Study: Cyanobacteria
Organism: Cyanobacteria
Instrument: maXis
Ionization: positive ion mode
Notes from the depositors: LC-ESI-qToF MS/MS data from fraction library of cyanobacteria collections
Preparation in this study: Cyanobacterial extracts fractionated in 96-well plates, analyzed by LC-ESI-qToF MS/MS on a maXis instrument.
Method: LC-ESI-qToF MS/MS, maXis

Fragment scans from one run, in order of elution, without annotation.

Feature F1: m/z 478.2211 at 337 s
169.042 100%; 170.049 43%; 171.038 25%; 177.168 27%; 183.063 34%; 218.122 33%; 236.126 27%; 254.092 33%;
272.921 27%; 276.078 93%; 277.084 34%; 278.069 32%; 292.181 27%; 311.187 27%; 321.666 37%; 328.069 30%;
341.873 37%; 348.183 36%; 356.856 33%; 362.919 34%; 415.210 30%; 446.194 27%; 455.079 28%; 475.187 28%;
475.295 37%; 476.272 27%

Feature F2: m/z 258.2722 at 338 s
109.066 53%; 109.104 56%; 135.116 39%; 139.112 51%; 141.011 49%; 147.112 42%; 171.036 48%; 179.960 100%;
192.899 48%; 207.175 35%; 214.175 44%; 214.933 58%; 219.099 92%; 229.217 43%; 234.938 46%; 235.952 40%;
240.269 63%; 243.098 40%; 256.124 52%; 256.155 55%; 256.264 45%; 256.297 85%

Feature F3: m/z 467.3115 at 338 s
149.025 75%; 242.279 92%; 294.171 88%; 314.196 88%; 336.222 90%; 362.233 98%; 370.898 80%; 371.155 86%;
373.839 84%; 382.256 78%; 406.179 75%; 410.450 100%; 412.457 73%; 423.167 75%; 429.224 96%; 430.251 71%;
435.821 84%; 447.284 78%; 460.141 84%; 464.283 82%; 465.235 71%

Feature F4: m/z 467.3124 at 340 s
99.042 72%; 129.988 100%; 143.087 72%; 173.138 83%; 215.055 50%; 227.146 60%; 235.766 61%; 260.213 63%;
263.941 50%; 272.950 68%; 275.214 57%; 310.110 69%; 314.206 54%; 316.040 65%; 327.171 53%; 330.126 51%;
330.892 54%; 335.197 74%; 343.246 64%; 369.049 54%; 374.217 58%; 383.159 58%; 396.832 69%; 401.711 81%;
420.086 85%; 420.849 51%; 422.872 54%; 441.301 57%; 443.202 53%; 446.329 65%; 447.296 56%; 451.371 53%;
459.129 51%; 464.247 64%; 465.106 57%; 465.789 65%

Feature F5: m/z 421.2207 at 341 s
182.995 41%; 221.055 60%; 240.887 37%; 257.290 34%; 283.144 35%; 288.928 39%; 295.192 51%; 296.897 48%;
299.123 38%; 306.779 62%; 308.930 33%; 321.146 100%; 322.138 38%; 322.176 58%; 341.232 33%; 344.265 32%;
351.970 39%; 364.289 48%; 387.280 35%; 401.252 46%; 409.136 41%; 419.205 53%; 419.303 66%

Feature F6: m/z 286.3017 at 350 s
100.118 30%; 130.998 37%; 156.032 37%; 175.150 30%; 178.960 43%; 201.077 29%; 203.014 27%; 206.080 30%;
220.927 38%; 225.006 30%; 227.959 27%; 245.028 27%; 261.116 32%; 265.093 37%; 266.151 37%; 267.151 29%;
268.272 40%; 268.298 35%; 271.794 35%; 275.148 41%; 276.119 39%; 284.157 45%; 284.261 20%; 284.294 100%

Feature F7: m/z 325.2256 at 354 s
61.959 61%; 103.057 83%; 111.121 76%; 123.114 58%; 152.997 64%; 153.130 85%; 161.130 76%; 162.989 53%;
171.081 89%; 173.138 65%; 177.059 59%; 185.025 61%; 189.801 58%; 190.084 76%; 199.051 61%; 229.076 73%;
231.071 64%; 231.210 55%; 239.857 64%; 261.892 100%; 267.211 73%; 267.263 55%; 279.124 80%; 283.078 97%;
284.291 55%; 285.274 80%; 286.314 58%; 298.034 56%; 299.127 67%; 311.380 64%; 323.170 61%; 323.277 100%

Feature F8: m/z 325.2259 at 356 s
130.964 49%; 159.014 46%; 170.997 51%; 173.945 65%; 177.115 53%; 199.143 66%; 210.119 47%; 210.140 54%;
222.749 64%; 258.134 51%; 259.171 53%; 263.166 68%; 264.148 53%; 267.214 100%; 267.259 54%; 268.269 68%;
269.104 55%; 270.699 71%; 278.124 55%; 281.062 45%; 285.275 60%; 291.083 64%; 292.034 58%; 295.216 58%;
300.916 55%; 303.163 49%; 307.124 51%; 307.211 54%; 323.161 40%

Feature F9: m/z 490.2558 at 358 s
109.026 44%; 173.075 62%; 187.050 47%; 197.066 48%; 216.927 60%; 265.252 47%; 287.136 54%; 288.913 46%;
296.180 58%; 312.940 60%; 314.181 61%; 322.318 43%; 343.183 46%; 353.307 58%; 356.909 67%; 371.161 49%;
375.673 58%; 383.154 100%; 388.651 44%; 401.165 85%; 401.281 48%; 419.172 44%; 421.186 59%; 422.884 47%;
424.182 48%; 424.920 58%; 433.148 78%; 434.450 49%; 437.184 63%; 442.187 63%; 454.284 52%; 473.707 52%;
480.860 67%; 487.138 44%; 487.333 47%; 488.479 63%

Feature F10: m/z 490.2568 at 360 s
139.143 55%; 145.064 46%; 177.120 43%; 185.082 67%; 194.124 42%; 229.102 39%; 233.196 46%; 239.237 82%;
257.098 52%; 257.254 54%; 258.124 55%; 313.287 68%; 314.273 40%; 329.146 40%; 331.284 86%; 332.290 41%;
339.187 53%; 346.898 55%; 350.891 48%; 383.151 45%; 401.158 43%; 401.320 51%; 401.850 43%; 402.166 73%;
403.951 49%; 406.171 41%; 411.212 44%; 419.179 45%; 430.836 40%; 437.184 100%; 449.812 62%; 454.288 89%;
455.315 50%; 467.964 41%; 471.355 61%; 484.440 41%

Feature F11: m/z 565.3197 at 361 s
147.041 70%; 153.068 72%; 157.003 89%; 226.945 58%; 245.074 70%; 262.258 59%; 271.069 56%; 291.275 63%;
291.863 56%; 294.941 69%; 310.712 70%; 319.164 59%; 336.057 77%; 363.293 72%; 372.178 83%; 413.260 61%;
420.864 58%; 429.243 81%; 430.904 83%; 444.660 59%; 463.732 69%; 466.239 75%; 483.192 70%; 487.349 59%;
489.262 75%; 490.711 67%; 496.122 61%; 498.803 64%; 500.044 66%; 512.105 88%; 517.288 61%; 530.320 58%;
530.599 67%; 536.871 56%; 538.407 100%; 563.366 73%

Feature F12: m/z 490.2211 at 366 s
438.223 100%; 439.229 76%

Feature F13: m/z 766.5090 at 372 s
102.101 60%; 226.956 100%; 263.159 58%; 286.085 60%; 288.918 55%; 291.233 67%; 301.092 55%; 335.193 66%;
357.272 55%; 367.185 60%; 368.261 64%; 474.808 57%; 487.358 57%; 491.082 57%; 503.383 85%; 531.889 60%;
560.858 43%; 568.819 57%; 586.831 64%; 686.609 55%; 697.373 67%; 702.169 54%; 706.833 61%; 766.509 98%

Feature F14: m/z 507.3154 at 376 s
127.035 60%; 137.092 56%; 142.063 60%; 155.067 62%; 163.045 49%; 163.104 64%; 171.068 55%; 184.044 48%;
187.083 75%; 200.099 56%; 245.097 49%; 266.021 100%; 272.960 71%; 284.973 67%; 297.230 49%; 302.202 86%;
320.250 53%; 363.078 51%; 388.899 67%; 419.002 56%; 424.183 58%; 433.734 84%; 437.218 67%; 437.247 55%;
440.211 71%; 443.168 58%; 446.241 67%; 448.252 77%; 449.252 55%; 492.367 51%; 495.269 49%; 502.059 60%;
504.234 89%; 505.244 48%; 505.333 90%

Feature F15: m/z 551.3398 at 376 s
157.128 57%; 162.938 68%; 183.057 59%; 185.077 79%; 199.089 71%; 204.034 90%; 214.085 68%; 215.087 73%;
218.072 86%; 219.128 67%; 243.113 65%; 244.132 79%; 245.128 60%; 267.878 62%; 273.079 73%; 287.148 73%;
293.049 65%; 315.191 76%; 325.220 78%; 331.183 100%; 336.266 70%; 391.104 76%; 408.135 81%; 462.073 95%;
465.245 62%; 466.262 67%; 505.839 57%; 531.376 81%; 532.102 60%; 533.328 92%; 536.463 63%; 548.300 70%;
549.302 68%

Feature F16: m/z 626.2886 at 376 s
151.122 84%; 288.920 66%; 294.939 62%; 325.248 64%; 349.172 77%; 371.193 75%; 372.171 100%; 405.265 71%;
425.119 88%; 444.867 100%; 476.168 70%; 478.315 82%; 514.885 71%; 526.315 64%; 529.822 73%; 538.165 77%;
587.261 75%; 623.395 79%; 624.343 66%

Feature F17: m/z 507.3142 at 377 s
140.070 100%; 155.068 69%; 161.059 70%; 169.969 65%; 205.116 91%; 226.955 52%; 230.110 69%; 242.990 67%;
244.123 94%; 258.896 78%; 262.098 83%; 284.953 69%; 288.914 70%; 313.262 76%; 314.313 67%; 328.181 76%;
342.193 87%; 361.215 96%; 364.662 94%; 366.908 72%; 381.192 67%; 401.174 69%; 421.220 63%; 427.050 74%;
433.241 67%; 435.174 82%; 441.290 87%; 450.852 69%; 469.262 94%; 482.727 83%; 504.377 70%; 505.084 67%;
505.328 80%

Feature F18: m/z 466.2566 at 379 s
122.104 8%; 132.991 9%; 135.079 11%; 145.063 10%; 149.022 9%; 157.040 10%; 171.057 10%; 174.996 10%;
176.112 10%; 181.039 11%; 183.046 8%; 199.053 26%; 200.052 13%; 209.010 9%; 212.082 13%; 230.093 43%;
231.095 9%; 252.236 8%; 283.187 8%; 337.163 9%; 344.659 10%; 356.990 9%; 384.741 11%; 398.156 9%;
400.240 9%; 420.223 9%; 428.769 9%; 436.078 8%; 436.259 65%; 437.262 44%; 438.253 30%; 463.302 100%;
463.365 24%; 463.775 10%; 463.818 8%; 464.302 71%

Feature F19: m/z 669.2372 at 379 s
267.125 16%; 270.987 14%; 286.856 16%; 312.874 19%; 346.202 16%; 356.223 17%; 366.285 19%; 381.201 13%;
464.204 13%; 477.236 18%; 481.235 17%; 492.225 20%; 495.222 13%; 505.233 21%; 505.860 15%; 506.196 15%;
518.181 16%; 533.208 30%; 534.213 15%; 538.257 16%; 548.205 15%; 549.231 13%; 551.248 14%; 553.249 28%;
554.250 51%; 555.237 21%; 565.244 23%; 567.223 76%; 568.224 25%; 569.234 15%; 581.232 13%; 582.243 100%;
583.247 73%; 584.251 23%; 665.492 16%; 667.420 14%

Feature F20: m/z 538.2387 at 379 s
149.136 61%; 188.113 100%; 191.023 54%; 202.892 50%; 236.162 44%; 273.186 51%; 281.142 55%; 286.065 51%;
294.160 44%; 295.157 42%; 299.058 54%; 307.256 62%; 308.261 52%; 339.286 56%; 346.921 76%; 357.302 52%;
358.304 43%; 363.282 42%; 373.685 67%; 375.291 56%; 391.275 50%; 409.303 75%; 415.180 61%; 427.303 85%;
428.315 64%; 444.803 56%; 451.015 55%; 452.170 46%; 458.170 57%; 472.180 55%; 491.258 55%; 517.334 42%;
517.610 64%

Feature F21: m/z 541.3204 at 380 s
135.003 11%; 137.045 9%; 158.960 8%; 190.127 9%; 191.023 8%; 229.099 9%; 266.975 8%; 300.988 8%;
311.720 12%; 321.183 9%; 324.268 8%; 335.805 10%; 359.748 7%; 364.219 9%; 392.253 8%; 392.292 8%;
407.242 9%; 425.187 8%; 442.664 8%; 443.993 10%; 449.284 15%; 451.945 9%; 455.188 13%; 457.828 8%;
466.914 10%; 475.124 11%; 480.458 9%; 498.492 8%; 507.248 9%; 507.481 8%; 523.326 8%; 538.252 100%;
538.823 9%; 539.256 59%; 539.336 9%; 539.452 9%

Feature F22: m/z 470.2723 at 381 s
119.919 6%; 122.064 6%; 135.076 5%; 145.026 7%; 145.066 10%; 148.116 6%; 149.114 5%; 155.026 6%;
158.074 5%; 163.079 8%; 173.059 9%; 177.143 5%; 181.041 10%; 197.973 7%; 199.053 34%; 200.055 8%;
201.046 20%; 212.082 8%; 214.078 8%; 220.095 6%; 230.093 39%; 231.094 5%; 232.089 21%; 233.097 8%;
250.230 5%; 283.174 5%; 324.136 5%; 418.277 6%; 436.259 69%; 437.260 41%; 438.259 35%; 439.258 8%;
440.264 6%; 450.246 5%; 467.270 13%; 468.280 100%

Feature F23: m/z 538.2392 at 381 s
97.102 36%; 109.098 32%; 111.041 35%; 111.123 32%; 117.083 27%; 121.105 29%; 156.034 31%; 201.149 27%;
215.186 28%; 217.167 29%; 221.032 29%; 227.139 32%; 227.196 25%; 233.159 35%; 255.200 33%; 269.939 26%;
276.042 26%; 279.153 29%; 293.242 25%; 295.283 29%; 303.264 25%; 339.289 27%; 340.287 26%; 357.297 37%;
358.307 37%; 375.310 26%; 392.287 51%; 409.296 32%; 427.301 100%; 428.305 38%; 473.148 38%; 473.859 27%;
492.273 27%; 527.775 31%; 531.347 27%; 536.391 29%

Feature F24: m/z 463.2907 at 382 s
127.034 54%; 140.987 55%; 171.064 47%; 186.083 43%; 187.091 48%; 188.062 50%; 199.092 42%; 206.088 41%;
210.116 37%; 215.091 52%; 215.946 48%; 216.093 43%; 230.101 47%; 243.113 41%; 250.813 40%; 282.880 45%;
288.146 46%; 299.096 46%; 302.880 52%; 305.793 45%; 337.162 81%; 344.867 44%; 357.209 42%; 370.675 57%;
377.195 100%; 378.195 38%; 392.226 42%; 397.280 38%; 403.372 39%; 405.273 41%; 406.239 53%; 442.230 47%;
444.350 50%; 445.244 39%; 445.349 45%; 449.424 39%

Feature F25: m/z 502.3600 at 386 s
111.050 15%; 121.066 10%; 127.157 13%; 133.081 15%; 158.846 10%; 163.106 12%; 165.088 13%; 177.109 19%;
178.134 11%; 204.933 12%; 221.146 10%; 228.122 11%; 247.205 14%; 265.162 10%; 266.080 14%; 271.147 11%;
272.165 11%; 273.230 10%; 301.189 13%; 359.204 31%; 361.215 10%; 379.161 11%; 381.214 13%; 414.282 12%;
426.252 11%; 445.430 11%; 453.238 10%; 469.676 10%; 473.215 13%; 485.344 100%; 486.353 45%; 487.352 19%;
488.348 11%; 491.763 12%; 499.326 14%; 500.767 10%

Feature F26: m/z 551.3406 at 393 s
169.077 93%; 171.052 87%; 171.786 86%; 199.092 89%; 214.125 100%; 229.126 73%; 243.122 71%; 263.185 80%;
272.125 84%; 277.221 96%; 278.890 84%; 288.915 75%; 301.140 70%; 315.106 70%; 322.147 87%; 339.187 75%;
347.232 84%; 347.852 68%; 347.993 82%; 357.160 86%; 359.024 89%; 379.176 68%; 387.432 73%; 425.208 70%;
428.304 82%; 434.322 73%; 470.827 71%; 472.167 68%; 492.271 71%; 507.957 82%; 511.260 71%; 522.740 93%;
531.384 70%; 535.420 75%; 537.914 80%; 547.395 71%

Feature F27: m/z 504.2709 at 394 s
119.056 25%; 121.066 25%; 128.953 22%; 177.107 22%; 191.097 24%; 200.093 23%; 209.113 25%; 219.134 29%;
227.127 22%; 231.101 24%; 235.130 29%; 243.113 32%; 292.236 25%; 307.193 29%; 311.130 21%; 311.183 29%;
359.204 49%; 361.210 26%; 371.165 23%; 379.160 21%; 379.280 24%; 380.184 23%; 381.182 23%; 385.183 24%;
418.924 25%; 433.194 22%; 433.248 32%; 433.750 24%; 437.247 23%; 439.209 22%; 453.254 23%; 456.204 46%;
457.199 22%; 476.997 21%; 485.342 100%; 501.287 37%

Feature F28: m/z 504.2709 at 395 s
107.083 49%; 121.066 58%; 127.033 49%; 177.116 57%; 214.076 38%; 217.132 43%; 226.124 40%; 243.129 83%;
247.198 45%; 265.258 41%; 275.134 55%; 287.144 44%; 290.210 40%; 331.219 43%; 367.033 51%; 368.930 44%;
370.882 40%; 371.166 55%; 379.160 46%; 381.183 38%; 421.217 49%; 433.207 46%; 438.026 41%; 438.219 37%;
442.293 47%; 456.212 87%; 458.294 38%; 464.287 40%; 468.339 100%; 476.272 44%; 485.357 87%; 486.340 44%;
487.271 47%; 500.557 47%; 502.371 40%; 502.768 42%

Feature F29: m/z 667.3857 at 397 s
132.994 71%; 145.096 73%; 177.091 100%; 191.109 75%; 225.012 70%; 270.310 70%; 288.846 93%; 288.920 63%;
364.292 75%; 373.274 71%; 403.192 64%; 405.938 78%; 429.875 63%; 430.911 81%; 435.032 75%; 451.883 90%;
455.329 59%; 472.388 76%; 514.302 68%; 527.982 61%; 533.245 61%; 536.863 64%; 576.230 70%; 583.231 63%;
584.457 64%; 591.783 80%; 604.859 78%; 640.886 68%; 646.258 70%; 647.083 64%; 663.467 73%; 664.449 78%;
665.458 66%

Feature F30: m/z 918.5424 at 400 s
158.962 44%; 211.194 54%; 224.106 54%; 226.946 100%; 285.108 38%; 299.062 45%; 300.220 43%; 329.245 42%;
429.224 42%; 452.146 38%; 506.888 44%; 566.882 39%; 596.228 41%; 614.882 40%; 677.987 48%; 716.872 49%;
728.390 69%; 743.958 48%; 761.386 53%; 768.852 39%; 778.827 47%; 784.754 46%; 793.828 45%; 825.317 46%;
826.209 42%; 836.798 38%; 847.094 48%; 851.502 43%; 852.396 42%; 859.197 46%; 861.169 45%; 872.296 39%;
890.580 40%; 891.595 42%; 914.818 49%; 915.378 44%

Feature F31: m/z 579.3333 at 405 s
162.093 94%; 182.105 100%; 185.106 94%; 187.064 74%; 201.158 87%; 293.181 66%; 306.897 85%; 311.202 79%;
311.952 91%; 318.862 74%; 327.211 89%; 366.217 68%; 367.303 79%; 412.970 70%; 424.901 66%; 484.266 72%;
576.404 72%

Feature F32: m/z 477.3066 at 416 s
127.040 68%; 128.024 46%; 168.106 42%; 173.891 47%; 175.912 47%; 183.084 53%; 192.996 42%; 209.114 58%;
242.931 60%; 261.110 55%; 292.892 64%; 312.836 43%; 323.185 45%; 333.219 60%; 337.152 53%; 339.896 58%;
341.207 41%; 342.186 63%; 342.967 51%; 373.240 64%; 393.225 60%; 415.385 51%; 419.903 49%; 433.892 45%;
436.150 42%; 440.229 59%; 441.282 49%; 443.249 66%; 459.284 48%; 474.258 58%; 475.205 51%; 475.303 58%;
475.417 43%; 475.802 100%

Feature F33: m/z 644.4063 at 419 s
127.107 10%; 130.986 8%; 220.930 9%; 224.908 10%; 249.130 9%; 281.927 8%; 288.930 8%; 334.909 8%;
345.255 11%; 349.168 8%; 353.087 10%; 363.264 12%; 365.144 8%; 365.186 9%; 404.176 12%; 419.286 100%;
420.290 17%; 422.292 10%; 427.230 8%; 431.325 29%; 432.328 12%; 437.318 10%; 463.926 8%; 475.311 12%;
496.283 8%; 521.785 8%; 523.341 9%; 581.022 10%; 583.880 9%; 601.345 11%; 623.279 9%; 626.406 12%;
628.437 9%; 629.146 10%; 641.324 13%; 641.409 15%

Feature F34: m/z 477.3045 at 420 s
139.900 100%; 148.074 78%; 154.018 93%; 159.132 62%; 164.078 70%; 171.066 62%; 187.056 73%; 190.927 87%;
199.126 72%; 211.148 63%; 215.094 83%; 270.975 72%; 280.885 65%; 322.898 62%; 377.187 62%; 378.177 60%;
394.287 58%; 425.213 58%; 431.858 70%; 441.286 87%; 442.766 87%; 447.932 62%; 457.136 75%; 459.287 63%;
462.362 58%; 475.162 50%; 475.253 52%; 475.301 70%

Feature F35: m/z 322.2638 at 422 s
185.115 85%; 202.074 85%; 212.901 83%; 225.915 78%; 247.890 53%; 261.178 76%; 277.089 71%; 281.907 68%;
296.171 100%; 319.222 46%; 320.165 61%; 320.233 85%; 320.325 69%

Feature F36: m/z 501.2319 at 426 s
123.116 4%; 143.084 4%; 163.116 4%; 171.124 4%; 173.075 4%; 187.148 6%; 211.143 4%; 214.084 4%;
226.950 9%; 257.185 3%; 262.162 4%; 271.211 5%; 272.210 4%; 281.195 4%; 294.938 3%; 299.198 5%;
300.184 3%; 321.183 42%; 322.190 10%; 339.192 3%; 359.220 4%; 361.206 3%; 379.172 4%; 381.203 58%;
382.207 22%; 397.144 4%; 413.227 22%; 414.171 4%; 435.243 4%; 437.225 3%; 441.222 100%; 441.418 4%;
442.226 28%; 452.301 4%; 464.269 4%; 499.302 3%

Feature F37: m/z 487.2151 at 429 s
101.065 9%; 147.059 9%; 149.049 12%; 185.123 11%; 199.129 10%; 220.935 9%; 256.908 10%; 259.148 11%;
288.934 10%; 289.922 9%; 292.218 9%; 308.881 9%; 329.071 10%; 335.197 10%; 339.247 5%; 349.942 8%;
355.192 9%; 360.209 9%; 370.898 9%; 371.883 8%; 373.228 8%; 376.198 10%; 402.917 9%; 419.743 11%;
427.208 100%; 428.213 7%; 428.226 12%; 429.228 9%; 441.143 13%; 457.123 9%; 468.150 10%; 473.241 8%;
485.206 9%; 485.290 41%; 485.355 9%

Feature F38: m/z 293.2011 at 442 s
90.978 20%; 115.008 17%; 131.030 21%; 143.079 17%; 149.024 25%; 158.967 15%; 160.135 100%; 175.097 16%;
184.111 19%; 204.930 20%; 208.150 17%; 214.918 21%; 226.950 16%; 254.962 18%; 262.955 22%; 273.217 37%;
276.147 17%; 290.142 20%; 291.189 32%

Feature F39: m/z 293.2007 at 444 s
88.032 28%; 130.904 39%; 140.103 24%; 149.024 25%; 158.964 42%; 160.035 22%; 160.135 100%; 196.121 29%;
203.182 19%; 212.233 22%; 216.953 23%; 222.995 24%; 226.944 29%; 255.264 29%; 260.165 30%; 273.215 20%;
275.213 19%; 279.236 22%; 289.949 30%; 291.041 19%; 291.136 52%; 291.180 24%; 291.220 24%

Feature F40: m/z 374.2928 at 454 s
131.947 69%; 224.926 83%; 235.149 94%; 260.898 81%; 301.130 73%; 301.206 100%; 310.997 67%; 311.124 90%;
316.199 73%; 323.206 79%; 333.883 92%; 343.206 94%; 372.198 96%; 372.233 81%
